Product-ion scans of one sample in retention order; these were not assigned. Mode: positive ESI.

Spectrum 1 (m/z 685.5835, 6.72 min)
strong (>30%): 133.086 177.111 227.235 265.167 271.262 315.289 503.305
medium (5-30%): 221.140 309.189 641.480

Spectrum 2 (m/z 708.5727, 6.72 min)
strong (>30%): 365.135 704.538 705.544
medium (5-30%): 366.138 705.475

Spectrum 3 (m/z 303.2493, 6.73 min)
strong (>30%): 145.035
medium (5-30%): 88.991 98.971 146.040 155.015 173.020 201.078 262.072
weak (<5%): 175.929 247.068

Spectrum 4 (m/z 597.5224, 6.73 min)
strong (>30%): 133.039 177.048 221.060 315.178 415.106
medium (5-30%): 183.146 265.072 271.168 283.075 416.109

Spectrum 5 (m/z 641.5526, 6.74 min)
strong (>30%): 133.038 177.050 183.146 221.060 271.165 315.176 325.082 336.984 459.116
medium (5-30%): 265.069

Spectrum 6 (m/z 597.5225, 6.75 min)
strong (>30%): 133.039 177.048 221.059 315.178 415.106
medium (5-30%): 183.146 265.069 271.166 327.084 416.108

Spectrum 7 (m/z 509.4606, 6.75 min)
strong (>30%): 133.038 177.049 327.085
medium (5-30%): 134.040 221.059 239.066 271.167 283.071 315.177 328.087

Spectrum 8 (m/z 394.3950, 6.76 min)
strong (>30%): 195.053 377.191
medium (5-30%): 133.038 177.046 196.056 378.195
weak (<5%): 127.102 151.042 197.060 379.198

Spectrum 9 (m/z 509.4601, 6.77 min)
strong (>30%): 133.085 177.111 327.201
medium (5-30%): 134.089 183.210 221.138 239.147 271.262 315.289 328.204

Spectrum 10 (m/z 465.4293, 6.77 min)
strong (>30%): 177.112 283.175
medium (5-30%): 133.086 183.209 195.122 221.138 239.150 271.262 284.177 315.284

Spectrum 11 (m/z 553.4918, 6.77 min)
strong (>30%): 133.086 177.111 371.228
medium (5-30%): 183.210 221.138 227.235 271.261 283.175 315.289 327.201

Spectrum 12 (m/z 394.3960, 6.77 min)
strong (>30%): 195.123 377.327
medium (5-30%): 133.085 151.095 177.112 196.125 378.329
weak (<5%): 183.210

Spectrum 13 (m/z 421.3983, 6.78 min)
strong (>30%): 133.086 239.149
medium (5-30%): 134.089 151.095 177.111 183.208 195.120 240.150 271.261
weak (<5%): 141.165

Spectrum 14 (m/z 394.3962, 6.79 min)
strong (>30%): 195.123 377.326
medium (5-30%): 133.085 196.126 378.328
weak (<5%): 151.096 177.110 197.126

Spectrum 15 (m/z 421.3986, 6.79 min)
strong (>30%): 133.086 239.149
medium (5-30%): 117.094 134.090 151.094 177.113 183.210 195.123 240.150
weak (<5%): 241.157

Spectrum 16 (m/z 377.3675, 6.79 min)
strong (>30%): 133.085 195.123
medium (5-30%): 127.147 151.096 177.112 196.126
weak (<5%): 107.070 113.130 178.119 183.210

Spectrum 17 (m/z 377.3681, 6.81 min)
strong (>30%): 195.122
medium (5-30%): 133.086 151.098 177.112 196.124
weak (<5%): 107.071 127.149 134.088 178.111 183.209

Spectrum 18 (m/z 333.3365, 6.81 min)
strong (>30%): 149.059 151.097
medium (5-30%): 105.032 111.116 133.086 150.061 152.097 245.072 253.026 289.213

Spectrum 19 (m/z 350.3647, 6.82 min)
strong (>30%): 151.096
medium (5-30%): 133.085 333.300 334.302
weak (<5%): 113.131 152.101 183.212 227.236 230.158 271.258

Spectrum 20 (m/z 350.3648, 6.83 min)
strong (>30%): 151.096
medium (5-30%): 107.071 133.085 152.100 333.301
weak (<5%): 113.137 127.146 183.212 334.296 343.200

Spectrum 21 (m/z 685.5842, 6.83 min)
strong (>30%): 133.087 177.110 221.137 315.290 503.310
medium (5-30%): 183.208 223.152 309.189 353.213 459.287

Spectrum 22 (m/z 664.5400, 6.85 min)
strong (>30%): 299.187 355.286 402.216 527.913 639.263 649.432 660.516 661.521

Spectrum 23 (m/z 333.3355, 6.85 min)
strong (>30%): 149.059 151.097
medium (5-30%): 105.033 113.134 133.086 150.063 208.976 288.733 299.201 331.246

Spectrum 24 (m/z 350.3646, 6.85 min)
strong (>30%): 151.096
medium (5-30%): 133.086 152.101 184.209 333.300 334.308
weak (<5%): 107.069 183.209 305.044 334.216

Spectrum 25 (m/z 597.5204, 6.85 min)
strong (>30%): 133.086 177.113 183.210 221.138 265.162 271.261 315.290 327.202 415.254
medium (5-30%): 309.189

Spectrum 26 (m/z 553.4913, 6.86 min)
strong (>30%): 133.085 177.110 183.210 371.226
medium (5-30%): 178.117 221.137 265.163 271.261 283.172 315.289

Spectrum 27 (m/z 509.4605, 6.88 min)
strong (>30%): 133.085 177.112 327.201
medium (5-30%): 183.208 221.138 239.147 271.261 283.173 315.287 328.203

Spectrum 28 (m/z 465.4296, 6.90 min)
strong (>30%): 133.085 283.174
medium (5-30%): 177.110 179.115 183.211 195.122 239.148 271.263 284.179 315.285

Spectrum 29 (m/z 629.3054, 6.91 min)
strong (>30%): 81.096 105.067 163.076 209.152 243.152 261.111 328.134 337.108 471.151 565.441

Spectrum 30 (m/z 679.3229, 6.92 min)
strong (>30%): 337.104 365.134
medium (5-30%): 338.108 366.139 367.145 469.340 518.432
weak (<5%): 365.217 429.355 677.483

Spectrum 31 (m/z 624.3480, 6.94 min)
strong (>30%): 105.033 163.075 337.101
medium (5-30%): 164.081 221.116 338.109 369.136 427.353 428.180 445.361

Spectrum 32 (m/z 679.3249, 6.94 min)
strong (>30%): 337.105 365.135
medium (5-30%): 338.107 366.138 677.468
weak (<5%): 175.186 367.144 396.460 642.268 677.453

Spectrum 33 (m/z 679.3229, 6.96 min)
strong (>30%): 337.104 365.135
medium (5-30%): 338.108 366.141
weak (<5%): 110.104 281.248 367.146 444.289 481.348 637.405

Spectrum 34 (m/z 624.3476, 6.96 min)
strong (>30%): 105.033 163.076
medium (5-30%): 164.080 165.078 221.118 338.111 369.132 419.319 427.176 621.447

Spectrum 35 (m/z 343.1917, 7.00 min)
strong (>30%): 105.033 163.075
medium (5-30%): 164.077 165.081
weak (<5%): 151.147 185.025 189.041 205.194 206.192 326.023

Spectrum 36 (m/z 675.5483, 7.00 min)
strong (>30%): 337.105 365.136
medium (5-30%): 163.073 338.109 343.154 366.140 666.966
weak (<5%): 149.058 344.152 377.213

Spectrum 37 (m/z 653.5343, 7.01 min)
strong (>30%): 337.104
medium (5-30%): 338.109 644.948
weak (<5%): 133.085 177.111 221.136 339.108 365.130 645.450 651.390

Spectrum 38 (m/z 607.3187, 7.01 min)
strong (>30%): 105.033 163.075
medium (5-30%): 106.039 164.080 221.116 261.112 365.136 381.210 427.176 601.470

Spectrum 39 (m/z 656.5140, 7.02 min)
strong (>30%): 133.086 365.134 653.462 653.964 654.467
medium (5-30%): 311.254 337.108 338.107 339.110 366.143

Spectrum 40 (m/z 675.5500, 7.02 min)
strong (>30%): 337.106 365.135
medium (5-30%): 163.075 338.108 366.141
weak (<5%): 149.057 173.136 243.114 364.401 672.511

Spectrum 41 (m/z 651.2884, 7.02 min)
strong (>30%): 337.105
medium (5-30%): 197.227 338.107 365.138 644.946 645.947
weak (<5%): 163.074 177.109 286.205 412.247

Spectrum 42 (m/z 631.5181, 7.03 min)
strong (>30%): 629.236
medium (5-30%): 133.086 261.109 262.113 337.101 409.125 410.130 507.200
weak (<5%): 508.198 622.940

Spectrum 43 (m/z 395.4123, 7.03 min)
strong (>30%): 195.122 377.326
medium (5-30%): 133.085 145.101 159.117 173.132 177.114 227.176 297.259 378.328

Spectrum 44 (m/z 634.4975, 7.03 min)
strong (>30%): 631.450 631.950 632.447
medium (5-30%): 133.085 166.088 177.110 325.200 622.936 623.432 631.238

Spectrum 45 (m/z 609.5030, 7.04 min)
strong (>30%): 133.087 163.076 221.116 369.137 395.363
medium (5-30%): 177.111 327.198 396.371 600.923 603.393

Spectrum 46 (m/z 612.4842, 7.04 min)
strong (>30%): 395.369 609.438 609.938 610.440
medium (5-30%): 133.084 337.099 601.423 601.933 602.424 610.945

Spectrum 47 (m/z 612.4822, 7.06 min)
strong (>30%): 395.368 396.370 601.423 609.438 609.940 610.441
medium (5-30%): 337.113 601.929 603.398 610.938

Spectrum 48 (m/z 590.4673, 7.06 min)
strong (>30%): 587.423 587.926 588.427
medium (5-30%): 133.086 337.104 483.282 578.909 579.411 581.400 588.928

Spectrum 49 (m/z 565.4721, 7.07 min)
strong (>30%): 124.079 133.086 556.899 557.396 557.903 559.374
medium (5-30%): 102.067 177.110 265.167 558.400

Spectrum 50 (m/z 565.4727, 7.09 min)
strong (>30%): 133.085 458.788 556.896 557.398 557.899 559.373 559.875
medium (5-30%): 102.068 177.113 560.381

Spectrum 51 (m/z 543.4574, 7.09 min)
strong (>30%): 133.084 534.884 535.384 537.359
medium (5-30%): 102.066 177.111 333.187 535.889 536.391 537.864

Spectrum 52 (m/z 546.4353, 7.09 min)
strong (>30%): 535.388 543.398 543.899 544.399
medium (5-30%): 133.086 436.777 534.885 535.889 537.363 537.862

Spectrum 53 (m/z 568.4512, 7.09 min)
strong (>30%): 133.084 556.896 557.397 557.907 565.407 565.912 566.411
medium (5-30%): 559.374 559.877 566.915

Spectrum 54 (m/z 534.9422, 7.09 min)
strong (>30%): 117.089 177.111 221.137 276.152 285.281 352.262 371.789 439.252 527.367 532.355

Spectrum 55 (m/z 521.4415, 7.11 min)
strong (>30%): 512.872 513.372 515.350
medium (5-30%): 133.085 221.137 414.764 513.879 514.375 515.850 516.350

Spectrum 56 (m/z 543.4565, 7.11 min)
strong (>30%): 285.278 534.881 535.383 535.882 537.359 537.863
medium (5-30%): 133.084 333.185 377.216 512.857

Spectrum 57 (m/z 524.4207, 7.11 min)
strong (>30%): 512.871 513.372 515.351 521.384 521.885 522.386
medium (5-30%): 133.086 513.872 515.852 516.351

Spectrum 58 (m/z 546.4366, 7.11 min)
strong (>30%): 337.103 534.887 535.888 543.395 543.899
medium (5-30%): 233.077 377.214 535.379 537.363 544.402

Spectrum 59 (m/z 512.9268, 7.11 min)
strong (>30%): 133.086 243.146 285.280 327.191 328.267 374.270 406.250 504.357 504.858 505.369

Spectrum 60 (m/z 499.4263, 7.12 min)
strong (>30%): 490.859 491.359 493.336
medium (5-30%): 133.085 177.111 384.240 392.750 482.341 491.861 493.837

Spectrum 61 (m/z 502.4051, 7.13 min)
strong (>30%): 490.858 491.360 491.860 493.335 493.836 499.371 499.872
medium (5-30%): 133.086 494.336 500.373

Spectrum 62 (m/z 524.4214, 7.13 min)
strong (>30%): 512.872 513.371 515.345 521.383 521.885
medium (5-30%): 133.084 417.236 513.871 515.848 522.386

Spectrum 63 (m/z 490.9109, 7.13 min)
strong (>30%): 133.085 177.109 221.136 285.279 349.767 384.233 384.741 393.768 479.809 482.847

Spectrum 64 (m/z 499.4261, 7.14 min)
strong (>30%): 490.858 491.359 491.858 493.336
medium (5-30%): 102.068 133.084 305.748 384.232 482.348 493.835

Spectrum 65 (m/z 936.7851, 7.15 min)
strong (>30%): 133.083 222.149 265.168 285.273 825.858 919.663 920.654
medium (5-30%): 205.089 252.167 868.369

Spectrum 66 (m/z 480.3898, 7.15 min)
strong (>30%): 468.844 469.345 471.322 471.825 477.360 477.861
medium (5-30%): 133.085 177.112 373.212 472.329

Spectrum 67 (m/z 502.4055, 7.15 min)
strong (>30%): 393.252 395.225 490.858 491.363 491.868 493.333 493.834 499.374 499.873 500.367

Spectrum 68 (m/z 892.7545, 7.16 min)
strong (>30%): 133.089 875.634 876.635
medium (5-30%): 161.113 177.112 221.137 285.276 373.332 877.642 882.658

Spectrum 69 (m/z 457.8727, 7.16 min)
strong (>30%): 446.831 447.333 449.310 449.812 455.344
medium (5-30%): 133.084 438.319 447.833 450.315 455.845

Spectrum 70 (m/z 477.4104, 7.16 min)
strong (>30%): 468.845 469.346 471.324 471.823
medium (5-30%): 333.192 370.734 373.211 469.852 472.336 475.343

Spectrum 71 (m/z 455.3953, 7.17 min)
strong (>30%): 446.832 447.332 449.310 449.811
medium (5-30%): 133.085 340.207 348.724 351.199 447.834 450.309

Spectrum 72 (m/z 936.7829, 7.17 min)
strong (>30%): 91.054 173.016 337.094 541.420 580.034 899.114 919.655 920.686 933.513 933.560

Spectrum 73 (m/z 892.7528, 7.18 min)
strong (>30%): 133.087 285.281 875.623
medium (5-30%): 119.083 234.126 397.242 756.309 876.631 878.681 889.539

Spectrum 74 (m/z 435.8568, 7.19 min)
strong (>30%): 427.295 427.798
medium (5-30%): 326.706 329.185 329.684 424.818 425.316 425.818 428.299 433.835

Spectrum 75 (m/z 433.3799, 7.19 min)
strong (>30%): 424.818 425.317 427.295 427.797
medium (5-30%): 133.087 318.196 326.700 329.186 425.817 428.301

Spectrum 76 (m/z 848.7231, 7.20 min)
strong (>30%): 831.605
medium (5-30%): 89.058 133.084 265.161 285.278 329.301 413.341 803.003 832.606 846.515

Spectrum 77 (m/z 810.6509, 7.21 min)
strong (>30%): 806.606 807.611
medium (5-30%): 307.270 427.219 428.424 445.278 790.610 791.580 807.488 808.635

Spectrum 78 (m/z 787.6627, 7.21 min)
strong (>30%): 133.086 177.113 221.137 265.163 285.276 309.189 329.304
medium (5-30%): 220.123 249.173 353.229

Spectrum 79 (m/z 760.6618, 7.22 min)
strong (>30%): 743.549 744.553
medium (5-30%): 117.092 133.086 177.112 221.138 265.166 285.279 309.193 329.305

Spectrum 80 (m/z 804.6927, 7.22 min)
strong (>30%): 133.086 285.280 787.576 788.580
medium (5-30%): 177.109 219.121 329.303 337.103 591.363 789.588

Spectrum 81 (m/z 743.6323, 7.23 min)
strong (>30%): 117.090 133.085 177.112 221.136 265.163 285.275 309.192 329.303
medium (5-30%): 263.147 486.302

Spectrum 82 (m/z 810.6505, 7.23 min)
strong (>30%): 119.086 123.114 199.125 219.063 229.143 372.249 500.331 531.112 557.268 807.597

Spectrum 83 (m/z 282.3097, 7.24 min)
strong (>30%): 111.115 121.100 136.116 142.125 198.185 247.243 265.253
medium (5-30%): 165.164 170.156 191.173

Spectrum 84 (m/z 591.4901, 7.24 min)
strong (>30%): 411.361
medium (5-30%): 412.365 413.370 429.373
weak (<5%): 105.069 107.048 135.116 143.086 430.371 589.432

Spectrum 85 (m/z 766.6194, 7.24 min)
strong (>30%): 163.074 283.259 365.143 449.304 457.220 475.269 555.013 762.587 763.591 764.591

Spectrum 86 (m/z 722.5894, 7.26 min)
strong (>30%): 330.304 718.552 718.605 719.557
medium (5-30%): 121.102 193.116 211.120 241.206 334.354 381.111

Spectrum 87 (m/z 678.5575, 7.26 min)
strong (>30%): 337.105 365.135
medium (5-30%): 338.105 366.139 675.535
weak (<5%): 367.144 658.505 674.542 674.708 676.548

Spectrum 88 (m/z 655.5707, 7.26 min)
strong (>30%): 117.092 133.087 177.111 221.137 285.277 309.193 329.305 337.102 338.107 353.212

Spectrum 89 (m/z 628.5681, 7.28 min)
strong (>30%): 611.473 612.476
medium (5-30%): 133.086 177.112 221.138 265.164 285.279 329.303 415.253 613.479

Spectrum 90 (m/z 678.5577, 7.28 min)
strong (>30%): 337.104 365.136
medium (5-30%): 338.110 366.139 675.537
weak (<5%): 367.141 658.507 675.379 675.429 676.545

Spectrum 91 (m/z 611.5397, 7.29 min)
strong (>30%): 133.086 177.113 197.227 221.141 241.251 285.278 329.304
medium (5-30%): 265.164 309.190 415.249

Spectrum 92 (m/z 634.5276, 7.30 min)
strong (>30%): 189.175 292.169 303.699 329.302 397.073 567.324 614.490 631.506 632.434 632.507

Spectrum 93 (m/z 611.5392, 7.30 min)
strong (>30%): 131.069 133.086 161.112 177.113 221.138 285.279 309.196 329.304 415.254 567.427

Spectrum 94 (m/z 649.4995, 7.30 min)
strong (>30%): 337.105
medium (5-30%): 338.107
weak (<5%): 142.036 190.051 308.269 337.306 366.145 399.224 468.355 605.395

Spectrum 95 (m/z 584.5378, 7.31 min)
strong (>30%): 567.447 568.451
medium (5-30%): 133.086 177.112 221.137 265.163 285.278 329.305 371.226 569.452

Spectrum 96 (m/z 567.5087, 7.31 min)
strong (>30%): 133.087 177.113 221.138 285.279 329.307 371.230
medium (5-30%): 134.088 197.224 265.166 372.225

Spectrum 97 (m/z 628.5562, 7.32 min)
strong (>30%): 611.471
medium (5-30%): 101.096 115.113 133.086 177.120 227.119 285.280 329.308 353.212 612.469

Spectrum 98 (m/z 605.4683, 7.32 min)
strong (>30%): 261.108 337.095 365.133 366.145 603.429
medium (5-30%): 109.064 117.071 138.032 157.100 326.185

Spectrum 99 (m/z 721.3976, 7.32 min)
strong (>30%): 105.032 159.117 177.092 227.126 337.096 377.202 378.195 381.114 718.366 719.459

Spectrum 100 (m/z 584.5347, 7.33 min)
strong (>30%): 567.445 568.448
medium (5-30%): 133.085 177.113 221.140 265.161 285.279 329.307 371.225 569.449

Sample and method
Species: Homo sapiens
Instrument: maXis
Material: skin swab
Study: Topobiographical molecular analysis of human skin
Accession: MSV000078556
